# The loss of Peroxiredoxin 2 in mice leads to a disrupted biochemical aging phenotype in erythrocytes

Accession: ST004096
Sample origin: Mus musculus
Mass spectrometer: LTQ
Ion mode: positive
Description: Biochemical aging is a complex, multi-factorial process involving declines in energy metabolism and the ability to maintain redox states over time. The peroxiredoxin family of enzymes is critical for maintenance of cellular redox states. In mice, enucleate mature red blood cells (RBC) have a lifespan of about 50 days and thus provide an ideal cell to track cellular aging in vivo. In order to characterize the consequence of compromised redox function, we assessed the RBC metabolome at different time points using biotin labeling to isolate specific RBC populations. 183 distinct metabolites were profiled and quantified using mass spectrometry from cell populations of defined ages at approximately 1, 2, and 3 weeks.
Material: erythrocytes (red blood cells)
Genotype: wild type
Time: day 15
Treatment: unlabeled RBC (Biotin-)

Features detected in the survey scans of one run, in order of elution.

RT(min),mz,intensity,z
5.36,422.1,3.4e4,-
5.36,763.8,3.4e4,-
5.36,798.0,3.4e4,-
5.36,841.8,3.3e4,-
5.36,822.0,3.3e4,-
5.36,748.7,3.1e4,-
5.36,740.7,2.8e4,-
5.36,672.2,2.7e4,-
5.36,549.3,2.2e4,-
5.36,438.1,8.9e4,-
5.36,806.5,6.7e4,-
5.36,764.5,6.3e4,1
5.36,379.2,6.2e4,-
5.36,716.5,6.2e4,-
5.36,792.6,4.1e4,1
5.36,708.1,3.2e4,-
5.37,385.3,9.1e4,-
5.37,165.0,8.7e4,-
5.37,500.1,7.9e4,1
5.37,785.6,7.8e4,-
5.37,382.2,7.7e4,-
5.37,780.4,4.2e4,1
5.37,195.1,4.1e4,-
5.37,787.8,4.1e4,-
5.37,658.5,3.6e4,-
5.37,349.2,3.4e4,-
5.37,492.3,2.9e4,-
5.37,712.4,2.2e4,-
5.37,830.9,2.1e4,-
5.37,350.3,1.8e4,-
5.38,302.1,9.0e4,-
5.38,343.3,7.7e4,-
5.38,447.3,7.5e4,-
5.38,303.3,6.6e4,-
5.38,680.3,6.4e4,1
5.38,271.3,6.2e4,-
5.38,287.2,5.5e4,-
5.38,166.1,4.8e4,-
5.38,801.4,4.7e4,1
5.38,309.2,4.3e4,-
5.38,720.7,3.4e4,-
5.38,664.3,2.9e4,-
5.38,669.5,2.8e4,-
5.38,490.3,2.8e4,-
5.38,540.3,2.6e4,-
5.38,701.5,2.6e4,-
5.38,912.9,2.3e4,-
5.38,538.3,1.9e4,-
5.38,501.0,1.9e4,-
5.38,739.1,1.7e4,-
5.38,613.5,1.7e4,-
5.38,300.1,8.3e4,-
5.38,814.5,6.9e4,1
5.38,392.2,6.4e4,-
5.38,254.3,2.4e4,-
5.38,755.4,1.9e4,-
5.39,337.1,5.8e4,-
5.39,786.6,4.3e4,-
5.39,464.2,4.1e4,-
5.39,532.4,4.0e4,-
5.39,749.8,3.5e4,-
5.39,760.8,3.3e4,-
5.39,537.5,3.1e4,-
5.39,178.2,2.8e4,-
5.39,818.3,2.8e4,-
5.39,636.4,2.0e4,-
5.39,708.7,1.9e4,-
5.40,264.2,5.3e4,-
5.40,720.5,4.5e4,-
5.40,236.3,3.8e4,-
5.40,306.2,3.2e4,-
5.40,807.7,3.2e4,-
5.40,707.0,2.3e4,-
5.40,645.2,1.4e4,-
5.40,348.1,9.7e4,-
5.40,519.5,4.3e4,-
5.40,494.3,3.5e4,-
5.40,844.5,3.4e4,-
5.40,717.5,3.2e4,-
5.40,753.4,3.0e4,-
5.40,696.6,2.6e4,-
5.40,879.5,2.1e4,-
5.40,698.7,1.9e4,-
5.40,176.2,1.7e4,-
5.40,222.4,1.7e4,-
5.40,220.1,1.1e4,-
5.41,410.2,8.0e4,-
5.41,409.1,4.8e4,-
5.41,452.1,3.8e4,-
5.41,783.9,3.2e4,-
5.41,705.4,3.1e4,-
5.41,747.6,3.0e4,-
5.41,682.4,2.3e4,-
5.41,697.8,2.2e4,-
5.41,237.2,1.8e4,-
5.41,483.1,1.6e4,-
5.41,266.2,1.4e4,-
5.41,167.0,7.6e4,-
5.41,534.2,7.3e4,1
5.41,488.2,6.8e4,-
5.41,489.3,5.7e4,-
5.41,493.3,4.6e4,-
5.41,514.0,3.5e4,-
5.41,746.5,3.2e4,-
5.41,564.2,1.8e4,-
5.41,100.2,1.6e4,-
5.42,568.4,9.7e4,-
5.42,316.2,5.6e4,-
5.42,533.5,5.1e4,-
5.42,413.1,4.6e4,-
5.42,721.5,3.6e4,-
5.42,839.6,2.4e4,-
5.42,845.6,2.3e4,-
5.42,605.4,2.0e4,-
5.43,512.2,6.1e4,-
5.43,449.4,5.8e4,-
5.43,570.3,3.7e4,-
5.43,861.9,2.8e4,-
5.43,799.7,2.1e4,-
5.43,688.4,2.0e4,-
5.43,551.2,1.8e4,-
5.43,218.2,1.7e4,-
5.43,302.1,9.8e4,-
5.43,263.3,8.5e4,-
5.43,450.5,7.8e4,-
5.43,480.2,4.2e4,-
5.43,561.2,3.6e4,-
5.43,855.6,3.2e4,-
5.43,600.3,2.7e4,-
5.43,250.2,1.6e4,-
5.44,438.4,6.4e4,-
5.44,285.3,5.8e4,-
5.44,460.3,5.7e4,-
5.44,775.6,3.8e4,-
5.44,836.7,3.2e4,-
5.44,800.7,3.2e4,-
5.44,751.7,2.7e4,-
5.44,482.2,2.6e4,-
5.44,536.1,2.4e4,-
5.44,560.2,2.1e4,-
5.44,867.8,2.1e4,-
5.45,772.5,9.4e4,1
5.45,444.1,9.3e4,-
5.45,453.5,8.2e4,-
5.45,767.7,5.8e4,-
5.45,171.2,4.6e4,-
5.45,807.4,3.9e4,-
5.45,293.1,3.2e4,-
5.45,903.6,2.8e4,-
5.45,609.4,2.3e4,-
5.45,191.1,1.6e4,-
5.45,914.9,1.6e4,-
5.45,116.2,1.5e4,-
5.45,814.5,9.5e4,-
5.45,554.3,6.7e4,-
5.45,766.6,6.6e4,-
5.45,637.3,6.1e4,-
5.45,854.5,5.8e4,-
5.45,771.7,5.0e4,-
5.45,555.4,4.4e4,-
5.45,726.8,3.7e4,-
5.45,727.6,3.6e4,-
5.45,358.3,3.6e4,-
5.45,724.9,3.5e4,-
5.45,653.3,3.0e4,-
5.45,837.7,2.9e4,-
5.45,696.2,2.6e4,-
5.45,677.3,2.0e4,-
5.45,586.3,1.9e4,-
5.46,635.3,8.2e4,-
5.46,379.2,7.0e4,-
5.46,486.2,6.7e4,-
5.46,639.5,5.8e4,-
5.46,683.5,4.9e4,-
5.46,728.5,3.9e4,-
5.46,865.5,3.1e4,-
5.46,657.6,1.9e4,-
5.46,194.3,1.6e4,-
5.46,539.6,1.5e4,-
5.46,749.5,1.5e4,-
5.47,424.1,8.7e4,-
5.47,595.5,6.5e4,1
5.47,432.4,5.8e4,-
5.47,423.4,2.7e4,-
5.47,759.8,2.5e4,-
5.47,735.5,2.4e4,-
5.47,351.4,2.1e4,-
5.47,645.5,2.0e4,-
5.47,692.1,1.9e4,-
5.47,847.8,1.9e4,-
5.47,583.1,1.4e4,-
5.47,511.4,6.7e4,-
5.47,774.6,4.5e4,-
5.47,778.2,4.0e4,-
5.47,718.7,3.8e4,1
5.47,465.7,3.6e4,-
5.47,647.3,2.3e4,-
5.47,143.2,1.5e4,-
5.48,375.3,7.9e4,-
5.48,322.3,7.4e4,-
5.48,517.4,6.0e4,-
5.48,484.3,5.9e4,-
5.48,326.3,5.6e4,-
5.48,746.8,4.3e4,-
5.48,717.1,4.1e4,-
5.48,228.2,3.2e4,-
5.48,876.6,3.2e4,-
5.48,572.3,3.0e4,-
5.48,640.6,2.8e4,-
5.48,562.1,2.8e4,-
5.48,726.3,2.6e4,-
5.48,515.3,2.0e4,-
5.48,708.1,1.8e4,-
5.48,270.4,1.8e4,-
5.48,700.5,1.6e4,-
5.48,192.1,1.5e4,-
5.48,509.4,5.7e4,-
5.48,321.2,5.4e4,-
5.48,310.2,4.5e4,-
5.48,462.3,4.0e4,-
5.48,681.6,3.0e4,-
5.48,452.6,2.7e4,-
5.48,438.2,2.5e4,-
5.48,580.9,2.3e4,-
5.48,693.2,2.2e4,-
5.48,757.7,2.1e4,-
5.48,867.7,1.9e4,-
5.48,289.1,1.8e4,-
5.48,275.2,1.8e4,-
5.48,913.9,1.1e4,-
5.49,408.5,4.7e4,-
5.49,174.1,2.7e4,-
5.49,513.2,2.6e4,-
5.49,373.3,2.5e4,-
5.49,625.7,1.5e4,-
5.49,661.5,1.2e4,-
5.50,320.2,6.6e4,-
5.50,550.3,6.4e4,-
5.50,809.8,5.8e4,-
5.50,482.2,4.3e4,-
5.50,802.8,2.9e4,-
5.50,672.5,2.9e4,-
5.50,646.4,1.8e4,-
5.50,188.2,1.8e4,-
5.50,250.3,1.5e4,-
5.50,302.1,8.6e4,-
5.50,303.2,8.3e4,-
5.50,804.9,4.6e4,-
5.50,563.5,3.1e4,-
5.50,864.4,2.9e4,-
5.50,560.4,2.7e4,-
5.50,565.5,2.6e4,-
5.50,670.7,2.5e4,-
5.50,866.9,2.4e4,-
5.50,253.3,2.3e4,-
5.50,621.7,2.3e4,-
5.50,226.2,1.6e4,-
5.50,573.7,1.4e4,-
5.51,827.8,7.2e4,-
5.51,824.8,5.6e4,-
5.51,785.6,4.9e4,-
5.51,516.3,4.0e4,-
5.51,823.8,3.9e4,-
5.51,838.4,3.3e4,-
5.51,674.5,3.1e4,-
5.51,888.2,3.1e4,-
5.51,487.4,2.7e4,-
5.51,751.6,2.6e4,-
5.51,579.5,2.3e4,-
5.51,704.5,2.2e4,-
5.51,127.2,2.1e4,-
5.51,707.0,2.0e4,-
5.51,710.6,1.9e4,-
5.52,472.2,7.5e4,-
5.52,604.3,4.9e4,-
5.52,404.2,4.1e4,-
5.52,827.3,4.0e4,-
5.52,608.3,3.2e4,-
5.52,743.8,2.9e4,-
5.52,172.3,2.3e4,-
5.52,242.4,2.2e4,-
5.52,476.3,8.0e4,-
5.52,722.0,3.4e4,-
5.52,187.1,3.0e4,-
5.52,729.9,2.5e4,-
5.52,540.4,2.3e4,-
5.52,903.7,2.0e4,1
5.53,484.3,6.4e4,-
5.53,681.3,5.1e4,-
5.53,636.5,5.0e4,-
5.53,878.7,4.0e4,1
5.53,729.4,3.5e4,-
5.53,403.3,3.1e4,-
5.53,575.6,1.5e4,-
5.53,903.1,1.4e4,-
5.54,594.4,6.9e4,-
5.54,682.4,4.5e4,-
5.54,485.3,3.9e4,-
5.54,580.3,3.2e4,-
5.54,887.8,3.0e4,-
5.54,624.5,3.0e4,-
5.54,776.5,3.0e4,-
5.54,705.5,2.9e4,-
5.54,605.4,2.6e4,-
5.54,235.2,2.3e4,-
5.54,574.5,2.1e4,-
5.54,600.4,2.0e4,-
5.54,225.1,1.8e4,-
5.54,332.2,9.8e4,-
5.54,648.4,9.1e4,1
5.54,821.5,8.7e4,1
5.54,798.6,8.5e4,1
5.54,784.5,7.3e4,-
5.54,802.5,7.0e4,1
5.54,841.5,6.8e4,-
5.54,337.2,6.0e4,-
5.54,635.4,5.7e4,-
5.54,335.4,5.1e4,-
5.54,375.4,4.7e4,-
5.54,846.7,3.4e4,-
5.54,342.2,3.4e4,-
5.54,639.3,3.2e4,-
5.54,193.1,2.9e4,-
5.54,593.9,2.8e4,-
5.54,628.8,2.4e4,-
5.54,513.7,2.3e4,-
5.54,867.3,2.1e4,-
5.54,176.1,1.8e4,-
5.54,890.2,1.6e4,-
5.55,824.4,9.2e4,1
5.55,390.4,7.3e4,-
5.55,378.4,6.8e4,-
5.55,780.4,6.8e4,1
5.55,663.4,6.7e4,-
5.55,840.6,5.9e4,-
5.55,333.3,5.4e4,-
5.55,805.5,5.1e4,-
5.55,705.9,5.0e4,-
5.55,861.5,4.8e4,-
5.55,804.5,4.5e4,-
5.55,586.2,4.2e4,-
5.55,315.2,4.2e4,-
5.55,786.6,4.2e4,1
5.55,884.1,4.1e4,-
5.55,706.6,4.0e4,-
5.55,872.6,4.0e4,1
5.55,685.5,4.0e4,1
5.55,622.5,3.9e4,-
5.55,725.8,3.8e4,-
5.55,848.5,3.3e4,-
5.55,847.6,3.0e4,-
5.55,587.1,2.9e4,-
5.55,764.3,2.7e4,1
5.55,406.3,2.6e4,-
5.55,232.0,2.6e4,-
5.55,646.4,2.6e4,-
5.55,511.7,2.4e4,-
5.55,852.5,2.4e4,-
5.55,863.0,2.2e4,-
5.55,374.2,2.1e4,-
5.55,644.6,1.5e4,-
5.56,752.3,9.3e4,-
5.56,243.3,9.0e4,-
5.56,341.2,7.9e4,-
5.56,385.4,7.0e4,-
5.56,473.4,6.8e4,1
5.56,407.4,6.5e4,-
5.56,412.8,6.2e4,-
5.56,666.4,5.9e4,1
5.56,745.6,5.1e4,-
5.56,468.2,5.1e4,-
5.56,746.6,5.0e4,-
5.56,637.4,4.6e4,-
5.56,381.3,4.6e4,-
5.56,483.3,3.2e4,-
5.56,771.9,3.0e4,-
5.56,695.4,2.8e4,1
5.56,623.5,2.8e4,-
5.56,885.6,1.9e4,-
5.56,904.2,1.8e4,-
5.56,260.2,1.5e4,-
5.56,380.3,6.7e4,-
5.56,339.4,6.1e4,-
5.56,424.4,5.8e4,-
5.56,778.6,4.6e4,-
5.56,870.7,4.3e4,1
5.56,491.4,3.1e4,-
5.56,352.3,2.8e4,-
5.56,488.3,2.7e4,-
5.56,673.4,2.7e4,-
5.56,801.5,1.6e4,-
5.56,573.5,1.5e4,-
5.57,336.2,9.3e4,-
5.57,292.2,7.7e4,-
5.57,328.2,7.2e4,-
5.57,486.2,7.2e4,-
5.57,665.6,6.7e4,-
5.57,506.2,4.9e4,1
5.57,459.3,4.6e4,-
5.57,508.1,4.1e4,-
